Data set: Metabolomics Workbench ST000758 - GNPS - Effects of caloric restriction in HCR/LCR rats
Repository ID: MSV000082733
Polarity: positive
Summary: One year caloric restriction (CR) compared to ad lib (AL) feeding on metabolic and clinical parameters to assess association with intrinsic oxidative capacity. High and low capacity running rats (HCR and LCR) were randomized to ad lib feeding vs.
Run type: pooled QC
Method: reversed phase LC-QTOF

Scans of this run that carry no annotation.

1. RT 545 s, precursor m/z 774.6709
757.7336:8 757.6249:8 757.5523:16 757.2559:16 756.7120:59 756.5627:15 756.5251:13 476.4622:14 383.3365:10 371.1259:24 370.1171:16 369.1136:15 297.1030:12 295.0982:16 281.0674:10 223.0800:11 222.0802:8 221.0828:45 207.0297:15 185.0788:20 184.0736:100 88.1135:83

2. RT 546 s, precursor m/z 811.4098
811.3997:100 752.5250:2 751.6301:8 709.3789:33 600.5078:1 566.4899:2 538.4488:2 185.0763:1 184.0730:19

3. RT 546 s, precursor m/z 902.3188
902.3143:100 899.8267:5 885.6932:6 867.7490:6 867.7278:18 867.6762:4 843.6202:4 815.6967:8 786.5798:3 629.4917:4 629.4640:7 629.4274:2 611.4983:2 611.4667:5 605.4866:16 599.5056:3 587.4723:2 575.5237:5 575.5023:14 502.3312:3 184.0791:3 88.1124:30

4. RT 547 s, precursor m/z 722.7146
722.7099:100 705.6467:3 705.5748:3 704.6943:6 687.6112:5 646.6528:4 635.6429:3 607.5596:6 575.5067:5 561.4965:7 547.4805:4 522.5378:3 477.3947:9 463.3769:3 451.2231:3 449.3598:5 425.3632:14 423.3428:6 369.3524:6 184.0712:3 88.1154:3 59.0634:15

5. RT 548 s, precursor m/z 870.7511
870.7448:100 853.7256:73 783.5779:15 597.4808:13 589.4872:3 575.4967:6 573.4947:11 571.4722:4 184.0721:9

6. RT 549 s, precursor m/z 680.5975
663.4503:30 662.6635:7 645.5574:44 607.3928:9 551.3243:6 495.2691:7 369.3510:100 367.3361:17

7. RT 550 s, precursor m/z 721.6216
721.6183:100 703.6768:3 686.6313:3 686.5989:1 580.5339:6 451.2119:6 392.2853:3 391.2950:2 370.3672:1 370.3463:2 369.3563:3 365.3283:1 313.1677:1 313.1389:1 184.0723:3 149.0234:2 88.1145:2 59.0638:7

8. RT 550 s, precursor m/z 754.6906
754.6876:100 719.6179:3 719.5933:3 667.6780:3 639.5706:1 551.4948:13 523.4894:4 523.4681:8 495.4655:2 495.4304:3 455.3657:3 102.1296:3 89.1149:1 88.1129:29

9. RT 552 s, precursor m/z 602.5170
602.5178:100 338.3477:3 252.2699:8 88.1130:39

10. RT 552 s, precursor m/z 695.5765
695.5804:100 580.5356:48 369.3509:33 327.2490:6 309.2433:4 161.1327:2

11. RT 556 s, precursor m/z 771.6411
753.5937:29 753.5808:20 736.5148:26 712.5590:25 711.5784:67 711.5549:100 706.4462:13 669.2213:18 651.5098:12 640.6407:27 640.6204:36 612.9060:18 431.2863:49 360.3449:29 352.2194:18 184.0726:34 114.1048:5 114.0918:34

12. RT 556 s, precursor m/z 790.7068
790.7054:100 772.5743:6 772.5363:32 756.5491:29 703.5719:4 702.4642:4 686.6264:26 646.4294:4 640.6351:9 640.6257:10 605.5670:6 391.2874:6 185.0751:5 184.0727:40 133.1120:2 133.1014:3 132.1400:2 102.1299:39 88.1107:6

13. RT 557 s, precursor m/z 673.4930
639.6082:4 638.6136:100 371.3600:22 370.3547:32 369.3480:19 358.3392:13 304.2433:4

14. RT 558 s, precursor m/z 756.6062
756.6047:100 714.6044:3 696.5852:26 416.3118:1 397.2930:2 355.2517:5 337.2411:13 184.0740:1

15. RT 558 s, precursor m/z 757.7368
757.7410:55 715.6013:5 697.5883:100 696.5792:4 637.5360:4 398.3023:6 356.2592:8 355.2528:7 338.2466:20 337.2444:27 184.0746:4 100.1137:17

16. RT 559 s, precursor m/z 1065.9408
1065.9407:22 675.6638:29 640.6272:77 408.3105:4 391.2851:100 360.3520:5 279.1591:6 149.0237:12

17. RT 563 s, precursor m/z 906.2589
906.2584:100 889.2327:2 651.1443:1 503.1091:2 429.0894:26 415.0374:2 400.9849:1 359.0291:1 355.0708:18 341.0195:6 295.1031:2 281.0514:5 221.0845:5

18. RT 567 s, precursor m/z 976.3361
976.3329:100 88.1134:27

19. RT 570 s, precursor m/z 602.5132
602.5199:100 441.3188:4 88.1141:33

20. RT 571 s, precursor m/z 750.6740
750.6709:100 577.5152:1 575.5023:1 563.5001:1 549.4870:7 521.4641:1 505.4275:1 493.4220:1 491.4067:1 479.4072:2 477.3934:3 453.3958:2 451.3771:2 88.1133:15

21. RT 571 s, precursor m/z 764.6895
764.6792:100 747.6483:1 617.1857:1 603.5306:2 579.5287:6 575.5068:5 547.4707:14 521.4575:8 519.4410:8 493.4240:16 491.4060:3 490.3940:1 467.4048:7 465.3909:8 399.3203:1 102.1289:8

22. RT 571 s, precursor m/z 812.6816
795.6314:97 777.6348:11 713.5555:9 645.4971:8 599.5744:11 599.5030:7 589.5197:15 577.4234:8 539.4051:10 527.4084:8 525.3981:9 491.4066:11 467.4093:26 331.1868:12 263.1256:10 237.1117:12 197.0809:100 184.0726:46 175.1493:10 163.1464:7 149.1328:8 123.1158:8

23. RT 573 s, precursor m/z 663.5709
663.5663:68 607.3788:4 495.2638:8 439.2160:4 369.3516:100 295.2262:24 277.2163:14 161.1322:5

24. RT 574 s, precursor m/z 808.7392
808.7308:100 791.6870:2 749.5081:2 625.5126:3 577.5190:40 551.5052:4 549.4885:11 523.4741:2 521.4548:3 184.0744:7 88.1132:18

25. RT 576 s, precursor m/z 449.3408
431.2938:13 414.2901:18 59.0643:100

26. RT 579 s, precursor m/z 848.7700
848.7717:100 840.6898:7 831.7843:12 831.6479:22 813.8115:5 813.4833:7 761.5946:43 761.5498:7 753.3790:9 741.3640:21 723.3403:5 676.5248:7 599.4942:8 575.5120:6 575.4841:15 547.4924:10 543.4379:6 491.4161:6 429.3774:11 313.2784:6 184.0693:21 102.1279:39

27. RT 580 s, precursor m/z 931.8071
931.7983:100 914.8276:1 914.7123:1 871.6307:16 846.6654:4 795.6527:1 603.5234:1 601.5400:1 573.4916:1 493.4346:1 88.1140:1 59.0680:1 59.0627:2

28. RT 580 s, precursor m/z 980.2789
980.2759:100 977.1190:1 963.7290:7 963.2505:3 655.4948:1 503.1075:15 489.0545:1 429.0885:17 415.0350:3 369.1204:1 359.0255:1 355.0697:12 341.0175:5 299.0620:2 295.1030:2 281.0505:9 221.0842:5 207.0319:1 147.0646:1

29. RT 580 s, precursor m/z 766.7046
749.6637:22 579.5238:90 578.5164:30 577.5114:77 576.5005:33 551.4991:33 550.4880:39 549.4737:24 548.4785:20 525.4899:17 521.4452:43 520.4447:37 495.4352:19 493.4133:100 492.4099:97 491.4092:36 469.4135:69 468.4145:81 467.4002:61 466.3937:63 465.3927:22 102.1292:27

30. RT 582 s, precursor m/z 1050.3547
1050.3553:100 1046.9634:1 184.0731:4 88.1128:27

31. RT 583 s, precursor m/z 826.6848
826.6912:100 808.5827:4 603.5328:46 599.4991:12 573.4874:2 529.4206:6 527.4091:23 525.3953:9 521.4479:6 519.4454:17 517.4205:2 391.2820:2 161.1329:4

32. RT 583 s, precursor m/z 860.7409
860.7322:100 843.7033:14 577.5156:8 575.5056:9 549.4863:82 88.1134:4

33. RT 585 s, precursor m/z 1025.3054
1025.2987:100 897.6805:5 768.6393:11 742.6202:5 184.0730:65 59.0613:6

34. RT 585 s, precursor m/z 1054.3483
1054.3553:100 994.5872:2 391.2931:2 355.0664:9 221.0865:8 184.0759:4 88.1137:14

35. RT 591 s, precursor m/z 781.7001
781.6936:100 779.1990:3 746.6132:3 722.5035:2 722.4673:4 577.5349:2 577.5005:7 553.4795:2 549.4834:8 547.4702:3 536.4753:2 525.4465:2 523.4630:2 521.4801:2 521.4603:7 510.4640:3 495.4427:3 494.3599:2 493.4267:10 467.4049:6 184.0747:3 59.0625:2

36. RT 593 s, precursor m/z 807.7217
807.7112:100 790.7747:1 790.6886:2 789.7838:1 757.6487:1 603.5398:4 601.5113:1 579.5446:1 577.5324:1 575.5024:12 573.4888:1 549.4866:3 547.4701:10 547.4439:1 521.4547:8 519.4355:12 509.4568:2 495.4430:10 493.9057:1 493.4239:8 184.0725:3 59.0627:5

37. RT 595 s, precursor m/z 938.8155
938.8082:100 935.7827:1 923.7028:1 921.7500:5 651.5341:2 641.4817:1 639.4876:1 629.5664:1 629.5316:1 627.5327:13 625.5222:4 623.5215:1 623.4946:2 603.5499:1 603.5284:4 601.5300:1 601.5146:2 577.5140:2 575.5118:1 549.4814:2 339.2877:1 88.1131:13

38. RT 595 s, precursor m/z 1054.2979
1054.2915:100 1050.9207:1 1037.2688:4 577.1235:3 503.1061:10 429.0884:12 415.0361:3 369.1220:2 355.0694:19 341.0185:4 299.0609:2 295.1029:2 281.0506:8 221.0841:5 207.0313:1

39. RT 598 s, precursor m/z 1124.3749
1124.3730:100 1120.7783:2 184.0749:1 88.1138:31

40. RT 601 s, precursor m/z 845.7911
843.0209:6 828.7141:68 810.7031:11 602.5204:14 601.5168:5 600.5056:85 599.5020:40 576.5051:13 575.5021:7 574.4897:49 573.4868:24 572.4749:31 571.4714:14 550.4899:47 549.4861:27 548.4740:100 547.4709:68 546.4589:29 545.4553:16 263.2369:4 261.2211:5

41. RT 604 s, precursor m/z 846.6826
844.0219:8 829.7168:98 811.7067:16 603.5251:17 602.5215:13 601.5073:63 600.5032:40 599.5032:10 577.5108:23 576.5035:19 575.4937:66 574.4892:44 573.4797:80 572.4744:49 571.4706:14 551.4929:87 550.4897:81 549.4807:100 548.4716:64 547.4661:55 546.4579:28 545.4539:9

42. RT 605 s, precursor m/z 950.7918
950.7903:100 933.8596:4 933.7559:5 915.8302:6 879.7452:9 774.6503:4 651.5237:1 624.4951:2 619.5322:1 617.5150:2 605.5446:1 603.5372:4 602.4968:1 601.5162:17 599.4996:22 597.4821:13 576.4752:2 575.4946:2 493.3862:4 337.2751:2 261.2213:2 88.1135:5

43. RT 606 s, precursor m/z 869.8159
869.8253:16 853.7314:62 852.7076:34 782.5643:44 624.5069:18 613.8802:13 604.5280:19 602.5350:15 602.5147:18 601.5063:19 599.5028:22 597.4904:72 596.4750:25 577.5114:16 575.4999:100 573.4844:88 571.4721:26 570.4526:17 565.8071:53 535.4738:13 524.4699:59 523.4683:51

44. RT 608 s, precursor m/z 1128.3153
1128.3097:100 1111.2826:5 1095.2501:1 651.1424:1 577.1249:2 503.1066:6 489.0537:1 429.0891:16 415.0361:2 369.1213:1 355.0706:14 341.0186:3 299.0614:1 295.1031:2 281.0512:5 221.0851:4

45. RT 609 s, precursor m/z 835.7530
835.7455:100 603.5286:7 578.5114:1 577.5087:7 576.5156:1 575.4997:10 564.5056:1 562.4780:1 561.4840:1 550.4998:1 549.4832:8 547.4676:10 539.4993:1 538.4813:1 537.4952:1 536.4682:2 535.4774:1 523.4672:8 521.4515:9 519.7896:1 339.2900:1 59.0628:6

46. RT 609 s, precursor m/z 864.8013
864.7952:100 847.7248:3 605.5439:2 577.5178:14 551.5002:6 549.4893:2 88.1134:25

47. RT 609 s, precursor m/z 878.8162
878.8073:100 864.7079:1 861.8422:1 861.6864:1 577.5134:2 184.0728:1 102.1284:27 88.1138:1

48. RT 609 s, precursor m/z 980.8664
980.8569:100 963.7295:16 655.5005:2 102.1282:31

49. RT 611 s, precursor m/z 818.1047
801.8119:7 800.8151:13 800.7791:33 782.7218:79 601.5767:12 577.5126:6 536.5361:22 520.5593:11 518.5355:100 254.2831:7 252.2681:39 185.0776:13 184.0750:41

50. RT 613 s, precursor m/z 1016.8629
1016.8607:100 999.7233:2 999.6755:8 998.6974:1 957.6981:3 956.7192:27 956.6835:6 955.7030:3 954.7059:3 878.7437:2 877.7354:2 852.6918:2 846.7375:2 603.5376:2 575.5003:1 88.1133:16

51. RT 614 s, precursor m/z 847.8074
845.0283:7 830.7326:35 812.7216:9 604.5375:6 602.5230:65 601.5203:29 578.5212:11 577.5175:5 576.5063:80 575.5036:44 574.4911:98 573.4882:59 552.5079:24 551.5034:14 550.4905:100 549.4879:66 548.4759:63 547.4733:38 263.2374:5

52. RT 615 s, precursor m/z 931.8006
914.8676:4 103.1318:11 102.1287:100 88.1146:5

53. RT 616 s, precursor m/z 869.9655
811.6378:9 782.5834:100 782.5573:26 768.6228:13 603.5506:8 597.4716:17 575.4955:11 551.4998:35 549.4785:11 523.4657:11 341.3156:11 313.2672:8 287.2315:5 265.2743:5 184.0724:21 161.1375:6 125.0164:5

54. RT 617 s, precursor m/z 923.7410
920.8167:9 906.7603:90 650.5201:53 649.5168:21 628.5341:8 626.5197:50 625.5168:25 624.5054:60 623.5007:34 622.4895:9 604.5359:48 603.5323:26 602.5215:100 601.5180:60 600.5074:8 578.5215:72 577.5186:51 576.5052:71 575.5031:41 339.2897:11 337.2732:8 287.2368:8

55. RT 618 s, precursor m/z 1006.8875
1006.8758:100 102.1287:26

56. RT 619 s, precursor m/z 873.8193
870.9622:8 856.7430:81 838.7335:15 604.5360:6 602.5201:31 601.5176:14 600.5049:100 599.5016:62 578.5200:75 577.5170:47 576.5035:99 575.5009:70 574.4894:62 573.4864:37 552.5048:6 550.4884:6 339.2894:5 313.2735:7 263.2368:5 262.2245:5 261.2212:10 243.2104:4

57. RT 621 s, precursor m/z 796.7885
579.5339:9 551.5027:57 523.4708:100 495.4405:12

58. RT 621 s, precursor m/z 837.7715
583.5295:8 581.5131:9 579.5240:16 578.5246:25 577.5140:100 575.4938:7 566.5136:9 565.5146:8 564.5043:25 563.5032:17 555.4833:10 551.5052:66 550.4938:8 549.4851:88 538.4890:18 537.4827:15 523.4675:75 522.4646:8 521.4500:20 265.2523:8 239.2383:11 59.0623:9

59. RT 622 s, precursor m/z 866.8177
866.8123:100 864.0281:1 579.5286:2 551.5037:2 88.1133:24

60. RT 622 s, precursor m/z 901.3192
901.3124:100 884.7681:36 883.7661:47 882.8564:10 628.5278:15 627.5244:45 626.5208:25 612.8828:18 605.5399:15 604.5347:34 603.5289:56 602.5200:59 601.5138:93 600.5051:32 599.4990:14 597.8633:19 596.8557:38 580.5282:22 579.5233:94 578.5200:87 577.5143:40 576.5050:10
